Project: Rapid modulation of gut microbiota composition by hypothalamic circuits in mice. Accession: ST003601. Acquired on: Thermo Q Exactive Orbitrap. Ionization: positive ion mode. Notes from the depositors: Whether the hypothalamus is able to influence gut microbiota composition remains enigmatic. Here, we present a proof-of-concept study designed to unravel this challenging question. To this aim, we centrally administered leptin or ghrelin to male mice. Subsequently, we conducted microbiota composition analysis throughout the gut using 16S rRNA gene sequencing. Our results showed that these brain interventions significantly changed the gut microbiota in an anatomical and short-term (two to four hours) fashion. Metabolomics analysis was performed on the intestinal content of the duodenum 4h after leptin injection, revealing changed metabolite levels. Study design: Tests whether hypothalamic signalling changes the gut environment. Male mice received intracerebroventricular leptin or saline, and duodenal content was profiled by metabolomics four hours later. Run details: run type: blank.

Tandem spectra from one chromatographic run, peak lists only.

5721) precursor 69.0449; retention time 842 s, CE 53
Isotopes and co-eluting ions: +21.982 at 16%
Peak: 69.0449 / 999

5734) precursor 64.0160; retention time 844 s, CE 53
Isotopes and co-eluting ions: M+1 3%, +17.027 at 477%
Peak: 64.0184 / 999

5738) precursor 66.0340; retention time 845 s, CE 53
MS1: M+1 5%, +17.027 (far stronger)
Peak: 66.0340 / 999, Peak: 58.2292 / 30, Peak: 60.5765 / 29, Peak: 62.1102 / 29

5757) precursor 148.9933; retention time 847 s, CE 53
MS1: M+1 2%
Peak: 107.9670 / 999, Peak: 57.9477 / 694, Peak: 137.8296 / 648

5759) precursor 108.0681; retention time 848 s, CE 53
Peak: 67.0419 / 999, Peak: 104.4667 / 827, Peak: 75.2119 / 823, Peak: 56.7286 / 754, Peak: 88.3881 / 753, Peak: 94.2795 / 743, Peak: 70.2704 / 679

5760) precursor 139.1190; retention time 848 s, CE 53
Peak: 92.1101 / 999, Peak: 77.0274 / 784, Peak: 92.0038 / 397, Peak: 121.0402 / 303, Peak: 92.0464 / 296, Peak: 69.0449 / 277, Peak: 66.0741 / 232

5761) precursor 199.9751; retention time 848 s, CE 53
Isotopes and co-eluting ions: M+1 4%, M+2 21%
Peak: 90.9766 / 999, Peak: 179.0760 / 833, Peak: 60.9555 / 553, Peak: 55.0553 / 503

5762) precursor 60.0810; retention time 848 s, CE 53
Peak: 60.0811 / 999, Peak: 50.0511 / 6

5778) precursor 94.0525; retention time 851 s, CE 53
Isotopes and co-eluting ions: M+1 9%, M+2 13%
Peak: 52.0185 / 999, Peak: 77.6568 / 898, Peak: 60.3248 / 820, Peak: 55.3301 / 787, Peak: 62.4786 / 728

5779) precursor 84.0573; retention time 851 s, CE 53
Peak: 84.0558 / 999, Peak: 56.0883 / 696, Peak: 76.1722 / 690

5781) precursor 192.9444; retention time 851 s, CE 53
Peak: 91.8724 / 999, Peak: 150.3794 / 950, Peak: 68.5869 / 923, Peak: 82.8385 / 855, Peak: 51.0867 / 847, Peak: 62.7567 / 831, Peak: 68.5832 / 830

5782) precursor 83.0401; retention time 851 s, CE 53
Peak: 55.8908 / 999, Peak: 52.6023 / 793, Peak: 67.6875 / 784, Peak: 79.4771 / 778, Peak: 70.3588 / 709

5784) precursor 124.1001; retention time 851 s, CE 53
Peak: 77.0912 / 999, Peak: 59.0681 / 330, Peak: 97.0410 / 322

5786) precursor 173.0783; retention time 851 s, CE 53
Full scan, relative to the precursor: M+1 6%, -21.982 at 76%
Peak: 173.0790 / 999, Peak: 106.8404 / 535, Peak: 106.8325 / 480, Peak: 50.2463 / 360

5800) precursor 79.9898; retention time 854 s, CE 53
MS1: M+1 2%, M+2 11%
Peak: 63.5385 / 999, Peak: 53.0221 / 900

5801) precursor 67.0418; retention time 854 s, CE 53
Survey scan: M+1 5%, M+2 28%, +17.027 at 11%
Peak: 67.0293 / 999, Peak: 66.0340 / 622

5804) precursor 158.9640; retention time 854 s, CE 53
Peak: 114.0661 / 999, Peak: 86.7002 / 919, Peak: 86.4206 / 776, Peak: 127.9585 / 711, Peak: 91.0461 / 648, Peak: 57.6019 / 637, Peak: 57.8361 / 632

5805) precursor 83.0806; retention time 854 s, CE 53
Peak: 72.0814 / 999, Peak: 56.9476 / 774

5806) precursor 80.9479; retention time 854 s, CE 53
Peak: 54.0342 / 999, Peak: 53.9979 / 332

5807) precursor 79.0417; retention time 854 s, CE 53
Peak: 52.0186 / 999, Peak: 79.0417 / 92, Peak: 63.9980 / 65, Peak: 70.2220 / 44, Peak: 67.0308 / 42, Peak: 53.1822 / 39

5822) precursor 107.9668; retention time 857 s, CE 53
Peak: 92.0052 / 999, Peak: 94.9658 / 938, Peak: 67.0419 / 858

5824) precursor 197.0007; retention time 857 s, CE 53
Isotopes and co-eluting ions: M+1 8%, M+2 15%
Peak: 72.9371 / 999, Peak: 101.4751 / 587, Peak: 93.2409 / 569, Peak: 111.6442 / 553, Peak: 70.5215 / 551, Peak: 53.4954 / 539, Peak: 129.5050 / 536, Peak: 61.2308 / 519, Peak: 65.0897 / 510, Peak: 80.5881 / 503

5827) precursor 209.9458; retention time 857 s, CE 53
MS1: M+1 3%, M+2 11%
Peak: 111.0015 / 999, Peak: 102.2402 / 921, Peak: 93.9675 / 876, Peak: 73.2514 / 844, Peak: 60.3692 / 751, Peak: 54.5547 / 729

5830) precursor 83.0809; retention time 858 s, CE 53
Peak: 79.1117 / 999, Peak: 59.9420 / 851, Peak: 79.5685 / 823, Peak: 50.1120 / 813, Peak: 54.5046 / 701

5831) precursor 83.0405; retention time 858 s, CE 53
Peak: 57.8633 / 999, Peak: 71.7956 / 867

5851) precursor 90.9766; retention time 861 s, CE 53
Peak: 77.3345 / 999, Peak: 67.0415 / 801

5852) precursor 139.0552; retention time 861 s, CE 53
Peak: 92.1103 / 999, Peak: 77.0275 / 932, Peak: 92.0017 / 395, Peak: 92.0467 / 309, Peak: 107.9711 / 293, Peak: 106.1284 / 290, Peak: 70.0053 / 234

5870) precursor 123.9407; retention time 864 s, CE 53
Peak: 77.0914 / 999, Peak: 59.0677 / 305

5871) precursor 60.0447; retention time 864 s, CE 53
Peak: 60.0811 / 999, Peak: 60.0447 / 92, Peak: 60.0560 / 28

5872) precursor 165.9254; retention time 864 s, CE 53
Peak: 92.0025 / 999, Peak: 88.4856 / 820, Peak: 54.0085 / 678, Peak: 92.7322 / 674, Peak: 73.4972 / 650, Peak: 56.3210 / 643, Peak: 79.0087 / 633, Peak: 52.5130 / 584, Peak: 59.1705 / 575

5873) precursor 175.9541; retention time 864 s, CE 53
Peak: 92.0015 / 999, Peak: 114.8349 / 989, Peak: 117.2048 / 942, Peak: 97.7041 / 927, Peak: 127.3281 / 921, Peak: 152.0268 / 909, Peak: 169.1268 / 905, Peak: 140.4888 / 869, Peak: 97.6204 / 793, Peak: 108.4385 / 787, Peak: 58.2695 / 762, Peak: 61.4555 / 737, Peak: 62.7724 / 735

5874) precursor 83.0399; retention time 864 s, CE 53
Peak: 68.9854 / 999, Peak: 54.5259 / 974, Peak: 52.9871 / 955, Peak: 55.4285 / 858, Peak: 52.5990 / 789

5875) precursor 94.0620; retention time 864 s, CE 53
Peak: 52.0184 / 999, Peak: 92.0007 / 467, Peak: 53.0264 / 433

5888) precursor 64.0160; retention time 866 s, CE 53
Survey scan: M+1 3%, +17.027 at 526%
Peak: 64.0184 / 999, Peak: 57.1129 / 347

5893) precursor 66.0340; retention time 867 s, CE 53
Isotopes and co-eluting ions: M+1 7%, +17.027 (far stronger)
Peak: 66.0340 / 999, Peak: 62.1109 / 29

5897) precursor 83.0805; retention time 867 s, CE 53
Peak: 80.4110 / 999

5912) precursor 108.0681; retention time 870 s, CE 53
Peak: 98.5138 / 999, Peak: 58.3561 / 984, Peak: 57.4075 / 932, Peak: 69.8902 / 922, Peak: 53.7096 / 873, Peak: 59.8519 / 860

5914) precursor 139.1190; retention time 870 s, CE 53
Peak: 77.0274 / 999, Peak: 92.1103 / 914, Peak: 89.0527 / 334, Peak: 92.0049 / 328, Peak: 91.9998 / 328, Peak: 92.0462 / 318, Peak: 98.0594 / 269, Peak: 78.0785 / 255, Peak: 54.9584 / 254, Peak: 80.9132 / 245

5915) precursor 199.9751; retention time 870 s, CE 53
Peak: 90.9770 / 999, Peak: 97.1148 / 685, Peak: 78.5332 / 624, Peak: 104.6557 / 621, Peak: 106.0370 / 590, Peak: 69.5385 / 575

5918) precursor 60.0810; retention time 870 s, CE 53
Peak: 60.0811 / 999, Peak: 60.0447 / 119, Peak: 60.0559 / 33

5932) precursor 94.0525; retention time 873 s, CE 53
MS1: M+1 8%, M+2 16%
Peak: 52.0185 / 999, Peak: 94.0525 / 771, Peak: 92.0035 / 711, Peak: 81.9813 / 406

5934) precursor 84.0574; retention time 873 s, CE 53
Peak: 84.0560 / 999, Peak: 55.9016 / 796

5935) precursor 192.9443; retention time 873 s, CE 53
Peak: 163.3478 / 999, Peak: 151.2524 / 982, Peak: 62.9093 / 937, Peak: 70.2232 / 898, Peak: 61.9618 / 816, Peak: 53.2971 / 670

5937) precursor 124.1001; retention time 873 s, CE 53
Peak: 77.0913 / 999, Peak: 59.0680 / 319, Peak: 113.0690 / 230

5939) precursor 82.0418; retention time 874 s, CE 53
Peak: 55.0376 / 999, Peak: 54.0344 / 437, Peak: 55.0013 / 383, Peak: 53.9978 / 321

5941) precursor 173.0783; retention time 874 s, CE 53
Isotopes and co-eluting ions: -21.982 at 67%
Peak: 173.0790 / 999, Peak: 90.9768 / 563, Peak: 92.0018 / 513, Peak: 129.1720 / 425, Peak: 91.8586 / 386, Peak: 111.1325 / 352, Peak: 87.8942 / 346, Peak: 55.9665 / 343, Peak: 88.0516 / 337

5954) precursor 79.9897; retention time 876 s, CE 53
Peak: 66.7212 / 999

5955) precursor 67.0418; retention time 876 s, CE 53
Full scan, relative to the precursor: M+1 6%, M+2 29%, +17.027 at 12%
Peak: 67.0416 / 999, Peak: 53.7907 / 582, Peak: 50.2529 / 542, Peak: 54.2536 / 473

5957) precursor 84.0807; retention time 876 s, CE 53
Peak: 84.0811 / 999, Peak: 56.0499 / 267

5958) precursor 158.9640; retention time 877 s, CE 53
Peak: 114.0671 / 999, Peak: 106.9851 / 612, Peak: 127.1606 / 579, Peak: 79.0827 / 520

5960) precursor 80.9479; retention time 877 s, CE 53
Peak: 54.0342 / 999, Peak: 53.9979 / 373

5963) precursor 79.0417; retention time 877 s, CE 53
Peak: 52.0186 / 999, Peak: 79.0417 / 103, Peak: 53.0024 / 52

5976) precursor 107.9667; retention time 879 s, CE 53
Peak: 92.0032 / 999, Peak: 79.5283 / 628, Peak: 55.7327 / 620, Peak: 76.1916 / 611, Peak: 71.1211 / 596, Peak: 83.8032 / 594, Peak: 63.0834 / 563, Peak: 50.7191 / 513, Peak: 57.2781 / 511

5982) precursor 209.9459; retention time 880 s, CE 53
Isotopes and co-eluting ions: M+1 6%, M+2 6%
Peak: 148.4092 / 999, Peak: 134.0768 / 830, Peak: 82.5602 / 777, Peak: 85.1242 / 706, Peak: 79.2765 / 698, Peak: 82.6328 / 692, Peak: 54.2176 / 620

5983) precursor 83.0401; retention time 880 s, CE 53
Peak: 63.8081 / 999, Peak: 61.5266 / 965, Peak: 56.1183 / 911

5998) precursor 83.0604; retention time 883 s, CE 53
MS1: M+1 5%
Peak: 83.0604 / 999, Peak: 70.6397 / 273

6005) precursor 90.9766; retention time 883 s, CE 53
Peak: 77.2704 / 999, Peak: 82.2083 / 978, Peak: 66.8960 / 909, Peak: 50.0154 / 852

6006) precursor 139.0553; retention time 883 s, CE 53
Peak: 92.1103 / 999, Peak: 77.0274 / 596, Peak: 92.0468 / 312, Peak: 83.9335 / 210, Peak: 50.0640 / 209

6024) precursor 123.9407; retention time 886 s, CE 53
Peak: 77.0912 / 999, Peak: 59.0680 / 521, Peak: 99.0590 / 288, Peak: 51.0230 / 241

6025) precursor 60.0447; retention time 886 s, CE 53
Peak: 60.0811 / 999, Peak: 60.0447 / 111, Peak: 60.0560 / 34

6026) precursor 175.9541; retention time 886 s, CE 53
Peak: 110.2611 / 999, Peak: 87.9497 / 991, Peak: 78.5971 / 972, Peak: 58.4682 / 946, Peak: 107.4685 / 913

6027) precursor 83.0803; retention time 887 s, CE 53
Peak: 53.7830 / 999, Peak: 63.1989 / 981, Peak: 62.6780 / 938

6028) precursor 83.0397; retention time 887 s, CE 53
Peak: 58.9903 / 999

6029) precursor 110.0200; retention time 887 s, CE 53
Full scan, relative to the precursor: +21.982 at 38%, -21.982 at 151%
Peak: 69.0448 / 999, Peak: 92.0037 / 626, Peak: 56.0746 / 487, Peak: 60.0674 / 408

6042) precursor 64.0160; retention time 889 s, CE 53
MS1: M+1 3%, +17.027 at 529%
Peak: 64.0184 / 999, Peak: 53.5545 / 328, Peak: 61.4952 / 297

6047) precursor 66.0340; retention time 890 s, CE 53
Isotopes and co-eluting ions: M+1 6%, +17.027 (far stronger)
Peak: 66.0340 / 999, Peak: 59.5340 / 32, Peak: 56.7968 / 29

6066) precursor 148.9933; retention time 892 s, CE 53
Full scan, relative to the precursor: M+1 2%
Peak: 133.6039 / 999, Peak: 92.0010 / 992, Peak: 123.5671 / 830, Peak: 83.3682 / 772, Peak: 72.8158 / 769, Peak: 57.4938 / 667

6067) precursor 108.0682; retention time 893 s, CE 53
Peak: 69.4769 / 999, Peak: 86.7075 / 965, Peak: 65.4608 / 893, Peak: 82.2736 / 861, Peak: 53.8983 / 830

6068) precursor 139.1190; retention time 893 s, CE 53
Peak: 92.1104 / 999, Peak: 77.0273 / 824, Peak: 121.0394 / 475, Peak: 92.0461 / 374

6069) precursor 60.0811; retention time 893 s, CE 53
Peak: 60.0811 / 999, Peak: 60.0448 / 96, Peak: 60.0560 / 27

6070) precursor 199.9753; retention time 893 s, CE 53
Peak: 90.9766 / 999, Peak: 92.0047 / 935, Peak: 192.2298 / 915, Peak: 73.0089 / 728

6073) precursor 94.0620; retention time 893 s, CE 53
Peak: 52.0186 / 999, Peak: 94.0652 / 902, Peak: 80.8785 / 794, Peak: 63.0214 / 706

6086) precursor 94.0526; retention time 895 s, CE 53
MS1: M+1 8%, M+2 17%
Peak: 52.0187 / 999, Peak: 76.9686 / 620, Peak: 62.0618 / 594, Peak: 53.0265 / 540

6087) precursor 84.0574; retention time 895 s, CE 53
Peak: 84.0559 / 999, Peak: 52.9540 / 470
